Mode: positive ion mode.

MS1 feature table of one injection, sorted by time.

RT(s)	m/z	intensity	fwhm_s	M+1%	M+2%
1042	182.191	3.6e1	14	-	-
1043	763.516	6.6e1	6	-	-
1043	144.982	4.6e1	11	-	-
1043	888.540	8.5e1	9	-	-
1043	853.456	3.5e1	3	-	-
1044	664.464	3.2e1	7	-	-
1046	309.237	1.2e2	4	-	-
1046	772.609	4.9e1	4	-	-
1046	501.357	4.7e1	3	-	-
1046	720.422	4.4e1	4	57	-
1046	543.407	4.2e1	5	-	-
1046	591.499	3.6e1	4	-	-
1046	484.389	3.0e1	8	-	-
1046	855.425	1.1e2	3	48	89
1046	503.367	6.0e1	5	-	-
1046	658.421	5.2e1	3	-	-
1046	234.965	4.7e1	8	-	-
1046	660.437	4.0e1	4	-	-
1047	698.446	8.0e1	3	-	-
1047	788.482	6.1e1	8	-	-
1047	741.500	4.5e1	3	49	-
1047	699.459	4.2e1	3	-	-
1047	142.096	3.4e1	9	-	-
1048	687.468	3.4e1	3	-	-
1048	749.455	4.4e1	5	-	-
1049	713.469	4.1e1	4	-	-
1049	732.484	3.2e1	5	-	-
1049	818.586	1.2e2	3	55	-
1049	633.403	6.5e1	7	-	-
1049	757.529	5.9e1	4	-	-
1049	806.583	5.1e1	3	60	-
1049	838.572	4.8e1	5	57	-
1049	673.435	4.6e1	4	-	-
1049	490.365	4.3e1	6	-	-
1049	854.575	3.5e1	3	-	-
1049	864.586	3.5e1	3	-	-
1050	767.525	9.5e1	4	-	-
1050	608.296	7.5e1	17	30	-
1050	691.430	4.7e1	4	-	-
1050	686.454	8.7e1	6	59	-
1050	570.428	5.9e1	6	48	-
1050	731.459	4.4e1	5	-	-
1050	229.144	3.7e1	21	-	-
1050	836.583	3.1e1	4	-	-
1051	828.514	4.4e1	6	-	-
1051	702.450	3.5e1	3	-	-
1051	849.527	4.3e1	10	-	-
1052	142.099	4.2e1	2	-	-
1052	188.959	4.7e1	14	-	-
1053	102.072	3.9e1	3	-	-
1054	929.576	4.8e1	13	-	-
1054	888.540	6.6e1	17	41	20
1054	236.964	4.2e1	15	-	-
1055	182.191	9.2e1	5	13	-
1056	144.983	1.2e2	10	-	-
1056	103.958	1.0e2	10	-	-
1056	102.091	9.3e1	9	-	-
1056	342.264	8.3e1	2	-	-
1056	105.956	4.7e1	9	-	-
1056	112.087	3.7e1	3	-	-
1057	975.548	4.1e1	10	68	39
1058	615.488	3.5e1	6	-	-
1059	849.498	4.3e1	5	-	-
1059	190.958	3.4e1	5	-	-
1059	764.538	4.2e1	14	-	-
1059	960.579	3.1e1	5	-	-
1059	621.270	3.1e1	7	-	-
1060	335.263	5.5e1	8	33	-
1060	146.981	5.4e1	8	-	-
1060	342.263	5.1e1	7	-	-
1060	822.464	3.0e1	5	57	-
1061	440.363	3.1e1	7	-	-
1062	848.507	6.8e1	14	-	-
1063	430.372	7.1e1	5	26	-
1063	342.261	3.8e1	4	-	-
1063	489.358	3.3e1	4	-	-
1064	188.960	3.0e1	5	-	-
1067	686.206	3.6e1	3	-	-
1067	685.214	3.1e1	3	-	-
1069	798.528	9.1e1	2	-	-
1069	487.256	8.8e1	3	-	-
1069	595.469	8.1e1	5	-	-
1069	288.891	9.5e1	2	-	-
1069	486.741	8.4e1	3	-	-
1069	551.204	7.5e1	2	-	-
1069	792.569	7.2e1	3	-	-
1070	135.974	1.2e2	4	-	-
1070	248.863	1.2e2	3	-	-
1070	153.962	1.0e2	7	-	-
1070	268.898	6.4e1	4	-	-
1070	121.963	4.5e1	3	-	-
1071	146.983	1.0e2	6	-	-
1071	195.994	1.0e2	6	-	-
1071	155.970	9.8e1	6	-	-
1071	239.903	5.7e1	6	-	-
1071	152.977	3.6e1	5	-	-
1071	109.970	9.8e1	7	-	-
1071	112.970	8.9e1	2	-	-
1071	110.979	8.9e1	6	-	-
1071	341.889	4.7e1	5	-	-
